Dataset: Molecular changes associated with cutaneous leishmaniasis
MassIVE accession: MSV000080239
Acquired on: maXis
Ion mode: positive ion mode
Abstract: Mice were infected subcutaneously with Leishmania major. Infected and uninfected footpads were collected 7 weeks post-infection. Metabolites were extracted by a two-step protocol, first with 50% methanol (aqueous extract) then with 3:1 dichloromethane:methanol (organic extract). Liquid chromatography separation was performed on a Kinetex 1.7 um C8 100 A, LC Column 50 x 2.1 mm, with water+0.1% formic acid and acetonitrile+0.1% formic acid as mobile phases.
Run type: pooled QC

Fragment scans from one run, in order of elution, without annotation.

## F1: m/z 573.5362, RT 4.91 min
123.1191	100
573.5364	80
81.0733	72
95.0889	42
571.5178	32
500.4506	29
84.0824	27
498.4345	27
110.0623	26
434.3990	15
107.0888	14
124.1240	13
184.0777	11
109.1041	10
501.4532	10
86.0986	9
208.2086	8
82.0678	8
97.1044	7
499.4373	7
111.1198	6
94.0760	5
135.1156	5
83.0167	5
83.0902	5
435.3888	5
482.4395	5
96.0829	5

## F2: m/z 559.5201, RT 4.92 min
123.1193	100
81.0727	94
559.5203	75
486.4330	59
95.0873	38
110.0627	25
84.0834	24
487.4366	23
420.3851	22
488.4449	16
83.0895	9
124.1223	8
82.0736	8
97.1045	8
109.1039	7
421.3900	7
458.4373	6
489.4502	6
79.0577	5
422.3964	4
138.0958	4
107.0893	4
96.0899	4
85.1032	3
95.0524	3
418.3695	3
121.1029	3
423.4034	3

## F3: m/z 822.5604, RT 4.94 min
184.0755	100
86.0990	21
125.0025	19
185.0782	6
104.1102	2
143.0127	2
87.1023	1
98.9865	1
126.0062	1
822.5646	1

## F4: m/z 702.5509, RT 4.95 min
184.0752	100
250.2556	46
125.0026	24
86.0992	22
251.2587	8
238.2554	6
185.0784	5
82.0671	4
268.2626	3
81.0735	3
104.1094	2
504.4767	2
505.4762	2
98.9874	2
492.4814	2
522.4931	1
95.0873	1
93.0737	1
252.2646	1
186.0799	1
269.2656	1
87.1031	1
96.0843	1
684.5391	1
83.0883	1

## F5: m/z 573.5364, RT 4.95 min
123.1198	100
81.0724	70
573.5367	56
84.0844	37
500.4480	33
95.0880	32
110.0622	21
82.0687	15
501.4484	11
571.5248	11
434.4001	10
208.2094	9
498.4386	8
79.0569	8
138.0940	8
499.4348	8
264.2666	7
83.0878	6
93.0708	6
109.1036	6
184.0762	6
124.1217	6
166.1247	5
121.1010	5
435.4028	5
265.2693	5
92.0510	4
236.2399	4

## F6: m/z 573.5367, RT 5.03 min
123.1196	100
81.0727	95
573.5360	68
95.0886	42
500.4479	37
84.0829	31
110.0629	21
82.0677	12
501.4471	11
124.1220	10
434.3984	9
498.4337	9
83.0872	9
79.0562	9
97.1034	8
571.5229	7
264.2703	7
109.1021	7
184.0752	6
435.4049	5
107.0877	5
92.0503	5
502.4702	5
121.1027	5
93.0729	4
140.0726	4
208.2114	4
472.4507	4

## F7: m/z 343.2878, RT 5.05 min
184.0753	100
125.0015	62
264.2712	60
86.0982	48
82.0681	29
98.9877	20
79.0581	13
143.0115	13
81.0606	11
185.0759	10
104.1104	9
96.0827	9
171.1252	6
87.1018	6
80.0525	5
93.0746	4
127.0049	4
270.2033	4
116.9945	4
341.3705	4
95.0501	4
169.0154	4

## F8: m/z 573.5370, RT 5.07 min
123.1190	100
81.0727	70
573.5366	62
84.0836	32
500.4475	31
95.0891	22
434.4028	10
110.0629	10
501.4569	9
124.1228	9
82.0716	8
571.5212	7
502.4613	7
97.1046	7
83.0871	7
96.0922	6
79.0567	6
264.2685	5
435.4066	5
148.0805	3
110.0997	3
119.0900	3
154.0906	3
109.1052	3
164.1109	3
498.4283	3
182.1187	3
473.4528	3

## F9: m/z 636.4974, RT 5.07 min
184.0755	100
86.0988	47
104.1094	43
125.0013	42
185.0781	12
636.5006	8
105.1117	4
143.0142	3
618.4860	2
186.0811	2
81.0732	2
258.1078	2
95.0866	2
126.0079	2
109.1080	2
163.0153	2
83.0865	2
87.1024	1
166.0562	1
252.9247	1
100.9921	1
93.0725	1
95.0588	1
265.2498	1
310.3190	1
91.0584	1
199.0381	1
337.2778	1

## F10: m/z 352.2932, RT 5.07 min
184.0759	100
86.0994	56
264.2711	56
125.0018	51
98.9863	22
82.0684	22
104.1082	13
79.0564	9
256.2653	7
96.0837	6
143.0141	6
93.0717	6
95.0762	6
83.0883	5
265.2685	5
81.0606	4
81.0729	4
186.0776	4
185.0816	3
80.0522	3
117.0004	3
312.3290	3
210.2222	2
109.0967	2
110.1017	2
86.8837	2
87.1041	2
119.0603	2

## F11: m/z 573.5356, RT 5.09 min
123.1194	100
81.0726	85
573.5356	64
500.4475	43
84.0827	28
110.0621	19
95.0879	17
501.4518	13
79.0571	12
434.4016	10
124.1223	9
502.4626	7
571.5164	7
82.0705	6
454.4346	5
184.0723	4
93.0720	4
435.3964	4
107.0889	4
109.1048	4
154.0879	3
95.0512	3
498.4371	3
121.1034	3
150.0957	3
503.4648	3
308.2601	3
80.0619	3

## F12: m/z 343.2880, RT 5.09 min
184.0749	100
264.2704	80
86.0996	74
125.0011	68
82.0689	52
208.2103	21
265.2714	15
240.2381	13
91.0582	11
341.3655	10
99.0147	9
301.0733	9
144.0172	8
180.0035	8
343.2891	7
83.0889	7
97.1045	7
266.2765	7
95.0795	6
104.1055	6
185.0770	6
188.9258	5
93.0684	5
154.1208	4
340.3682	4
263.1532	4
266.8162	4
142.9979	3

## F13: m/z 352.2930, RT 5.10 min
125.0027	100
184.0779	90
86.0984	79
264.2711	65
98.9866	44
82.0676	43
104.1114	15
265.2737	14
96.0845	9
81.0751	8
116.9965	8
80.0520	7
81.0591	6
93.0760	6
95.0772	6
91.0554	5
127.0047	4
108.0845	4
256.2626	4
109.0901	4
343.2899	4
83.0897	3
99.0807	3
83.0714	3
185.0800	3
130.1244	3
247.2473	3
84.0816	3

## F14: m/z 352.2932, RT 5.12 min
184.0755	100
125.0015	87
86.0995	68
264.2708	43
98.9872	35
82.0678	22
93.0738	10
91.0567	9
143.0151	8
265.2773	8
104.1079	8
96.0846	7
116.9948	5
94.0673	5
79.0551	4
95.0743	4
204.1191	4
162.9913	3
87.1051	3
163.1449	3
145.9661	3
240.2519	3
106.0513	3
186.0813	3
80.0554	3
81.0586	3
136.0775	3
95.0885	3

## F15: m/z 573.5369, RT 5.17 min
123.1195	100
81.0724	59
573.5342	52
500.4453	31
95.0883	24
84.0833	21
502.4635	20
434.3997	14
110.0622	11
501.4461	10
558.4623	7
121.1047	7
125.0751	7
79.0575	7
292.2062	7
83.0890	6
124.1243	6
82.0718	5
435.4062	5
436.4201	5
503.4590	5
482.4420	4
472.4615	4
559.4739	3
124.0895	3
109.1037	3
125.1348	3
95.0524	3

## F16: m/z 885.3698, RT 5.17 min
119.0878	100
91.0567	50
184.0757	15
885.3687	13
767.2893	9
86.0992	6
120.0922	6
807.3267	5
689.2401	5
377.0552	5
83.0543	5
92.0604	5
571.1664	4
768.2930	4
649.2101	4
808.3319	3
125.0010	3
185.0793	3
495.1295	3
729.2726	3
105.0723	2
417.0869	2
143.0903	2
455.1021	2
131.0868	2
167.0889	2
235.1485	2
337.0294	2

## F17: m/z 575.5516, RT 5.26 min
123.1192	100
81.0725	74
575.5521	53
502.4632	35
84.0838	24
95.0883	22
573.5374	21
503.4678	15
110.0621	14
500.4471	14
436.4152	13
79.0568	9
501.4522	7
82.0738	6
434.3991	6
124.1221	5
474.4675	5
121.1032	4
93.0734	4
83.0525	4
456.4573	3
85.0880	3
446.4745	3
140.1438	3
85.1048	2
435.4031	2
83.0877	2
97.1070	2

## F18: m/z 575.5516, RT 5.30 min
123.1193	100
81.0727	63
575.5522	62
502.4637	35
84.0843	22
95.0887	17
573.5344	14
503.4664	11
500.4501	11
124.1231	11
474.4688	9
110.0619	9
436.4174	8
501.4532	7
82.0732	7
83.0885	5
437.4230	4
79.0571	4
504.4665	3
97.1041	3
109.1024	3
93.0738	3
484.4611	3
121.1031	2
182.1199	2
196.1359	2
434.3969	2
456.4543	2

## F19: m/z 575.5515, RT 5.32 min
123.1191	100
575.5507	61
81.0727	57
502.4641	33
84.0834	28
573.5337	14
500.4471	13
95.0880	13
503.4632	12
474.4687	9
436.4167	8
501.4511	6
124.1230	5
109.1033	5
110.0638	4
475.4712	4
437.4231	4
82.0743	3
93.0743	3
83.0507	3
482.4367	3
504.4761	2
79.0565	2
83.0882	2
484.4573	2
456.4519	2
97.1041	2
432.4567	2

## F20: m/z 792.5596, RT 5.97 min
184.0755	100
86.0992	22
125.0020	17
651.5348	14
652.5390	6
91.0569	6
79.0566	6
185.0790	5
81.0727	5
93.0727	4
95.0878	4
105.0724	4
131.0878	3
310.3110	2
117.0723	2
119.0874	2
341.3091	2
109.1048	2
107.0875	2
133.1040	2
145.1028	1
98.9870	1
87.1028	1
792.5631	1
653.5435	1
85.1040	1
104.1091	1
143.0128	1

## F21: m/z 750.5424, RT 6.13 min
184.0759	100
86.0990	36
185.0789	20
125.0018	19
81.0731	13
361.2759	11
95.0877	11
79.0570	10
91.0570	9
87.1007	8
105.0725	8
93.0720	7
186.0808	7
387.2949	6
385.2770	5
750.5364	5
104.1093	5
266.2885	4
133.1042	4
97.0664	3
109.1032	3
107.0876	3
85.1039	3
119.0862	3
121.1032	3
390.2727	3
203.1805	3
292.3028	3

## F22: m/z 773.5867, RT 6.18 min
184.0755	100
125.0021	18
86.0995	17
628.5400	11
185.0785	7
79.0573	6
629.5406	6
93.0726	5
91.0571	5
95.0888	4
342.3104	4
81.0731	3
105.0727	3
119.0888	3
385.2788	3
85.1042	3
341.3068	2
770.6118	2
769.5681	2
131.0883	2
92.0607	2
83.0885	2
627.5370	2
771.6110	2
117.0727	2
87.1018	1
133.1053	1
98.9861	1

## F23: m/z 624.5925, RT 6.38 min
250.2542	100
236.2404	39
82.0682	31
268.2678	17
238.2554	14
251.2591	13
254.2498	11
96.0844	9
95.0884	8
606.5835	8
93.0730	7
79.0570	7
81.0737	7
107.0894	6
237.2367	5
607.5806	5
264.2711	4
239.2606	4
222.2213	4
97.0700	3
224.2404	3
111.0852	3
83.0708	2
105.0480	2
149.1342	2
121.1030	2
135.1188	2
109.1018	2

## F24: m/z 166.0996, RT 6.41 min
124.0913	100
83.0644	49
84.0477	22
125.0992	15
108.0843	13
105.1192	12
126.0319	6

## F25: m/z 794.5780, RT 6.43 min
184.0753	100
86.0989	23
125.0025	21
653.5503	9
185.0792	7
81.0732	5
651.5357	4
79.0569	4
91.0563	4
93.0727	4
95.0886	3
105.0728	3
654.5577	3
104.1081	3
186.0803	3
85.1037	2
652.5372	2
310.3151	2
117.0718	2
143.0145	2
264.2688	1
119.0892	1
87.1007	1
650.5204	1
133.1031	1
98.9872	1
131.0866	1
145.1035	1

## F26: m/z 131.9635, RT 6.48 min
121.9675	100
106.0158	11

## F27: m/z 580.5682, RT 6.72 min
250.2558	100
236.2399	31
82.0685	29
251.2591	15
268.2670	11
238.2565	10
96.0835	8
282.2830	7
93.0718	7
79.0564	7
95.0874	7
81.0710	5
264.2701	5
254.2513	3
83.0881	3
83.0736	3
278.2849	3
108.0865	3
254.2851	3
222.2221	3
184.0752	2
252.2652	2
109.1006	2
562.5604	2
224.2352	2
237.2432	2
97.1026	2
299.3085	2

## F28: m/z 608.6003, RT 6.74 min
250.2551	100
310.3123	73
82.0676	59
282.2811	59
236.2402	34
251.2581	23
79.0573	20
282.3200	20
283.2863	14
254.2508	12
248.2380	11
299.3049	11
81.0722	11
327.3369	10
264.2731	10
83.0875	9
268.2644	9
81.0619	9
281.2950	9
96.0844	9
93.0723	8
309.3313	8
311.3187	7
237.2459	7
184.0720	6
94.0689	6
238.2566	5
105.0470	5

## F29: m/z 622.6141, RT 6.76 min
236.2399	100
82.0679	43
264.2702	42
250.2547	32
79.0568	19
237.2418	12
81.0736	11
93.0741	10
96.0851	10
95.0846	9
254.2503	8
622.6154	8
282.2840	7
265.2680	7
251.2608	7
83.0878	5
110.0986	5
234.2256	5
606.5771	4
109.1008	4
107.0870	4
604.5990	4
238.2457	4
208.2104	4
135.1205	4
85.1055	3
602.5909	3
492.5476	3

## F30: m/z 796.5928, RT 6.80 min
184.0755	100
86.0992	21
125.0026	16
655.5681	9
185.0795	7
264.2699	5
656.5740	4
81.0728	4
95.0883	3
91.0564	3
105.0728	2
93.0726	2
79.0569	2
85.1037	2
119.0887	2
133.1047	2
104.1086	2
87.1029	2
657.5730	2
794.6145	1
107.0887	1
83.0884	1
310.3141	1
109.1037	1
146.9851	1

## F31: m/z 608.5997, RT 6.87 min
250.2538	100
282.2821	52
82.0678	47
310.3123	42
236.2396	42
251.2579	20
282.3170	15
268.2667	14
283.2834	13
96.0829	13
608.5991	13
81.0723	12
93.0720	11
95.0875	11
264.2691	10
81.0598	9
281.2990	9
107.0888	8
311.3201	8
237.2423	8
520.5881	7
299.3058	7
521.5899	6
79.0536	6
108.0854	5
105.0466	5
591.5873	5
565.5613	5

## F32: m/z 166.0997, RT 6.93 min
124.0889	100
166.0978	13
83.0646	11
84.0461	8
122.0915	7
124.0306	5
105.0745	5
79.0551	4
107.0597	3
103.0617	3
125.0468	1

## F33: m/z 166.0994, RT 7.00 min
124.0890	100
83.0634	17
166.1029	13
84.0481	13
107.0634	5
125.0898	4
148.0872	4
82.0683	2
121.9746	2

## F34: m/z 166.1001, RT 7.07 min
124.0890	100
83.0631	15
166.0995	15
84.0484	12
125.0967	6
125.0726	4
123.0758	4
133.9630	4
149.0728	3
152.0936	3

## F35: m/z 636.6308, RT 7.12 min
250.2557	100
82.0668	29
264.2740	17
236.2403	12
96.0829	12
268.2657	11
95.0888	11
79.0566	10
251.2580	10
93.0720	9
81.0722	9
282.2829	5
80.0577	5
618.6172	5
107.0888	4
237.2446	4
83.0892	4
83.0695	4
269.2701	3
83.0550	3
262.2572	3
91.0564	3
110.0991	3
254.2484	3
121.1019	3
208.2047	3
265.2701	3
238.2439	2

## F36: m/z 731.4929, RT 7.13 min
184.0757	100
339.2909	29
86.0989	22
125.0020	20
686.4414	19
687.4440	16
81.0728	13
95.0884	12
337.2738	11
83.0888	8
383.1406	7
93.0718	6
340.2954	6
728.5567	6
79.0566	6
495.2639	5
439.2004	5
731.4972	5
121.1033	4
551.3318	4
109.1034	4
135.1181	4
390.2833	4
97.0670	3
98.9863	3
306.2856	3
327.0784	3
496.2726	3

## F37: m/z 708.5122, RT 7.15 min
495.2670	100
327.0787	89
383.1421	81
439.2044	80
551.3290	44
607.3909	39
251.0479	27
496.2705	22
440.2072	22
663.4565	21
384.1438	19
552.3337	16
147.1192	15
608.3933	15
328.0829	13
307.1111	10
664.4566	9
497.2751	8
184.0764	6
708.5052	5
363.1743	5
264.2700	4
553.3348	4
385.1479	4
252.0519	3
91.0570	3
665.4658	3
441.2091	3

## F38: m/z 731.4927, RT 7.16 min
184.0754	100
86.0991	24
125.0021	20
339.2924	18
81.0725	16
686.4417	14
687.4476	13
337.2763	11
95.0875	10
121.1039	7
93.0724	6
383.1399	6
495.2638	5
109.1046	5
83.0875	5
79.0562	5
185.0775	5
292.3008	4
308.2984	4
327.0804	4
340.2920	4
439.2095	4
97.0684	3
551.3294	3
338.2774	3
119.0884	2
587.5392	2
107.0883	2

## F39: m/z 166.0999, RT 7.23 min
124.0890	100
166.1010	15
83.0631	11
125.0738	5
125.0954	5
85.0448	5
89.9461	4
148.0882	4
96.0702	3
151.0211	3
136.0986	3
107.0620	2
123.0917	2

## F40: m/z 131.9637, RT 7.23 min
121.9702	100
98.9520	15
121.9477	12
105.0450	8
116.0649	7
131.9643	6

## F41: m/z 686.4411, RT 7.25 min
686.4385	100
251.2599	30
250.2581	21
82.0687	11
238.2545	10
95.0882	9
252.2645	8
80.0591	5
268.2771	5
269.2695	5
328.0829	4
384.1472	4
496.2697	4
96.0841	4
329.0844	4
553.3377	4
394.4114	4
93.0716	3
123.1196	3
253.2649	3
283.2777	3
664.6497	3
385.1512	3
79.0559	3
282.2782	3
554.3958	3
609.3919	3
612.5777	3

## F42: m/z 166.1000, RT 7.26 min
124.0899	100
83.0622	15
166.1006	14
84.0507	9
112.1025	4
125.0899	4
125.0719	4
82.0625	4
120.0833	3
107.0643	3
84.9646	2
148.1145	2

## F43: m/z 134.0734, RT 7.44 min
123.9657	100
134.0732	63
79.0573	35
92.9096	11
105.0747	9
82.9425	9
77.0444	7
93.0465	7
105.0548	5
80.0485	4

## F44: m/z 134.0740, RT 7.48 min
123.9665	100
134.0740	62
92.9460	16
105.0488	13
79.0561	12
122.9699	6
82.9409	6
74.9439	5
106.0679	5

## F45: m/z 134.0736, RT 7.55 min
123.9662	100
134.0732	48
106.0694	21
105.0451	12
80.0604	10
79.0574	8
105.9571	7
92.9498	6
106.0492	4

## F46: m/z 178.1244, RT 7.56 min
91.0557	100
119.0481	50
109.0785	18
122.0822	17
123.0810	13
120.0588	12
98.0737	9
145.0881	9
178.1236	9

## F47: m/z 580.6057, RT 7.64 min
268.3026	100
240.2714	53
254.2886	25
269.3079	22
282.3177	19
492.5522	17
562.6033	14
312.3284	14
83.0880	14
212.2409	11
580.6051	11
241.2744	9
340.3599	9
255.2901	7
282.2804	7
286.3111	6
313.3350	4
341.3761	4
563.5901	4
97.1016	3
283.3193	3
258.2828	3
296.2716	2
283.2824	2
116.0617	2
258.2510	2
86.1048	2
88.0853	2

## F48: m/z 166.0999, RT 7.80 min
124.0886	100
83.0635	23
166.0994	18
84.0469	13
125.0744	9
107.0627	7
148.0894	5
124.1121	4
106.0692	3
125.1051	3
121.1032	3
138.1121	3
126.0793	3
123.9676	2
109.0284	2
93.0602	1
124.9966	1

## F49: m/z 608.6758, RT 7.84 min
282.3155	100
250.2530	28
520.5781	28
283.3197	25
236.2376	22
608.6751	20
81.0730	15
521.5814	14
96.0838	11
264.2734	11
81.0594	10
237.2434	10
338.3864	9
310.3139	9
93.0721	8
270.2780	8
590.5803	8
251.2594	8
281.3022	8
79.0551	7
124.1156	7
268.2625	7
265.2727	7
540.5839	7
282.0025	6
492.5433	6
254.2829	6
184.0772	6

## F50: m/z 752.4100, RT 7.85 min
709.3821	100
711.3828	56
710.3846	48
693.3485	30
712.3835	25
184.0757	19
331.1482	16
694.3549	13
147.1195	13
695.3482	13
219.0966	11
471.1500	9
333.0723	8
489.1775	7
317.0372	7
487.1856	6
696.3521	5
86.1006	5
473.1577	5
387.2091	5
637.2911	5
655.3094	4
191.1456	4
271.0784	4
653.3171	4
125.0019	4
472.1552	4
269.0980	3

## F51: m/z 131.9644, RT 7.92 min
121.9692	100
86.0993	16
97.0016	12
80.9424	10
98.0119	10
108.9382	9
131.9621	5
